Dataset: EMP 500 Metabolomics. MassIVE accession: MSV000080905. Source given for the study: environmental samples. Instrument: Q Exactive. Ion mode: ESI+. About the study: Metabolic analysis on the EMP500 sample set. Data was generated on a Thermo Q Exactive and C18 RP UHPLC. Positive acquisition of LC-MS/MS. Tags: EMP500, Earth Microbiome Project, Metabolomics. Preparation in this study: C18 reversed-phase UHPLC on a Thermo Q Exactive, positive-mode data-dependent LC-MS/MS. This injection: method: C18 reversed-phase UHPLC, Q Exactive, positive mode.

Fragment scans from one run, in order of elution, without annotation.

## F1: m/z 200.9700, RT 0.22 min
above 50% of base peak: 128.019 190.989 | 15-50%: 185.986 130.017 186.984 129.020 100.024 146.030 | 4-15%: 200.973 105.003 110.009 162.994 134.999 197.992 102.022 174.976 177.979 176.980

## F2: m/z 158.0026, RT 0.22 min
above 50% of base peak: 117.991 136.001 | 15-50%: 125.003 | 4-15%: 106.992 97.008 99.980 58.954 | below 4%: 130.017 141.007 112.967

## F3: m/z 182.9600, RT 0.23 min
above 50% of base peak: 117.990 136.001 149.008 | 15-50%: 119.988 137.998 140.003 118.991 137.002 | 4-15%: 141.006 58.954 99.980 159.017 130.997 | below 4%: 161.015 143.004

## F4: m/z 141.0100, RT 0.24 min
above 50% of base peak: 117.991 136.001 | 15-50%: 58.954 82.945 80.948 | 4-15%: 100.024 99.980 74.097 118.991 137.002

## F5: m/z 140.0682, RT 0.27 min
above 50% of base peak: 117.990 140.068 136.001 | 15-50%: 74.097 82.945 80.948 58.954 | 4-15%: 99.980 114.089 | below 4%: 100.024

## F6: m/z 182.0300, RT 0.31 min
above 50% of base peak: 117.991 136.001 | 15-50%: 128.019 | 4-15%: 141.006 99.980 159.017 58.954 118.991 137.002 146.030 | below 4%: 100.024

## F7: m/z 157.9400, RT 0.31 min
above 50% of base peak: 117.991 136.001 | 15-50%: 64.016 | 4-15%: 113.071 99.980 58.954 84.960 58.066 141.006 | below 4%: 149.008

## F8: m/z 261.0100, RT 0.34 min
above 50% of base peak: 80.948 | 15-50%: 86.097 | 4-15%: 165.001 145.035 203.053 82.945 189.025 117.040 | below 4%: 177.001 147.077 129.102

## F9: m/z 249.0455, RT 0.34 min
above 50% of base peak: 147.014 189.025 129.003 249.046 | 15-50%: 143.019 173.030 155.019 161.030 159.014 177.025 | 4-15%: 171.014 119.019 185.030 148.015 131.019 207.035 101.008 190.026

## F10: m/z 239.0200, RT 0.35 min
above 50% of base peak: 239.017 143.019 161.030 155.019 173.030 197.006 | 15-50%: 180.895 200.924 128.019 185.030 80.948 210.952 218.934 82.945 170.030 221.006 223.939 178.996

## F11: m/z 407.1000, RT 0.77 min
above 50% of base peak: 177.055 231.047 | 15-50%: 199.037 145.029 70.066 | 4-15%: 80.948 86.097 213.124 182.081 195.078 | below 4%: 82.945 333.775 178.057 77.102 137.020

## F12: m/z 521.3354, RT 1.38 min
above 50% of base peak: 485.359 102.091 | 15-50%: 184.170 | 4-15%: 302.195 486.362 | below 4%: 123.118

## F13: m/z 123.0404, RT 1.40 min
above 50% of base peak: 79.018 100.024 88.023 | 15-50%: 118.035 56.965 | 4-15%: 70.013 82.014 95.049 | below 4%: 105.070 58.998

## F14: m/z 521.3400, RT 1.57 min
above 50% of base peak: 485.359 102.092 | 4-15%: 302.196 486.362 184.170 123.117 128.107 | below 4%: 84.081

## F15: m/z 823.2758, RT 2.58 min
above 50% of base peak: 245.081 | 15-50%: 243.065 227.071 123.044 229.086 107.049 241.086 257.081 349.107 | 4-15%: 351.123 199.076 242.058 226.063 246.083 363.125 137.060 211.075 367.120

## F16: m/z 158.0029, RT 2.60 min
above 50% of base peak: 125.003 | 15-50%: 106.992 97.008 | 4-15%: 74.931 55.935 128.951 146.962 78.997 135.946 | below 4%: 76.928 55.055

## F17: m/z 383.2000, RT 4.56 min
above 50% of base peak: 347.220 | 15-50%: 383.196 | 4-15%: 59.061 348.223

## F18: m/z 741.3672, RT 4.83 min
above 50% of base peak: 223.095 323.147 309.131 741.368 337.163 241.105 | 15-50%: 237.110 209.078 423.200 341.158 409.183 437.216 523.250 427.196 327.142 441.210 | 4-15%: 527.244 123.042

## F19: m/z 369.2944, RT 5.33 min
above 50% of base peak: 59.061 | 15-50%: 369.299

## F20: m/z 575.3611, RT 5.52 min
above 50% of base peak: 101.071 | 15-50%: 59.061 | 4-15%: 60.045

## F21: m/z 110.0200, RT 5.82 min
above 50% of base peak: 87.004 | 4-15%: 88.004 96.009 77.999 97.010 | below 4%: 86.007 70.065 69.045

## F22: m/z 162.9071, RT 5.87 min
above 50% of base peak: 139.027 121.016 | 15-50%: 122.072 | 4-15%: 121.076 135.091 140.082 123.080 | below 4%: 118.086 105.033 98.000 122.084 122.000

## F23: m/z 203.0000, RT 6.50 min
above 50% of base peak: 162.043 | 4-15%: 139.027 179.008 162.907 191.910 57.972

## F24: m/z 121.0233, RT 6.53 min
above 50% of base peak: 80.948 | 4-15%: 111.944 62.981

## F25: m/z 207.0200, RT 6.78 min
above 50% of base peak: 115.964 165.114 | 15-50%: 80.948 133.975 | 4-15%: 148.087 83.061 166.098 124.087 184.002 165.992 156.991 73.065 116.972

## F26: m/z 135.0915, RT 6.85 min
above 50% of base peak: 135.092 71.029 91.001 100.006 | 15-50%: 83.038 121.957 | 4-15%: 80.035 94.065 99.006 72.028 109.011 94.900 76.910

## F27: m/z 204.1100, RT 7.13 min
above 50% of base peak: 162.043 204.111 | 4-15%: 139.027 163.098 90.977 162.103 163.086 187.099 121.016 121.076 186.104 181.005 | below 4%: 122.072 78.021

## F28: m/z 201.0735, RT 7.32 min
above 50% of base peak: 201.074 82.945 | 15-50%: 128.144 80.948 | 4-15%: 185.969 155.083

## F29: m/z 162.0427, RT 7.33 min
above 50% of base peak: 162.043 139.027 121.016 | 4-15%: 122.071 90.977 121.076 122.084 | below 4%: 122.000

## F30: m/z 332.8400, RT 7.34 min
above 50% of base peak: 80.948 | 4-15%: 90.977 82.945 64.978 294.239 143.883 128.034 132.136 195.899 52.979

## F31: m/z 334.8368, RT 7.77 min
above 50% of base peak: 80.948 | 15-50%: 82.945 90.977 | 4-15%: 216.923 125.004 191.110 109.047

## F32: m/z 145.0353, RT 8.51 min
above 50% of base peak: 84.960 122.019 | 15-50%: 121.966 102.970 | 4-15%: 120.981 100.112 62.930 | below 4%: 56.965 118.967 97.008 99.044

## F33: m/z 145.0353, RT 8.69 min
above 50% of base peak: 84.960 122.019 | 15-50%: 102.970 | 4-15%: 121.966 120.981 97.008 99.044 100.112 56.965 | below 4%: 118.968

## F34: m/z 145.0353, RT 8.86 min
above 50% of base peak: 84.960 | 15-50%: 122.019 102.970 | 4-15%: 120.981 99.044 121.966 | below 4%: 56.965

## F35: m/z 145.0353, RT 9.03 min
above 50% of base peak: 84.960 | 15-50%: 122.019 102.970 | 4-15%: 120.981 99.044 121.966 | below 4%: 97.008 56.965

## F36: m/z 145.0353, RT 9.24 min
above 50% of base peak: 84.960 122.019 | 15-50%: 102.970 | 4-15%: 120.981 99.044 121.966 56.965 | below 4%: 97.008 100.112

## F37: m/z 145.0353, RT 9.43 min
above 50% of base peak: 84.960 122.019 | 15-50%: 102.970 | 4-15%: 120.981 99.044 121.966 97.008 | below 4%: 56.965
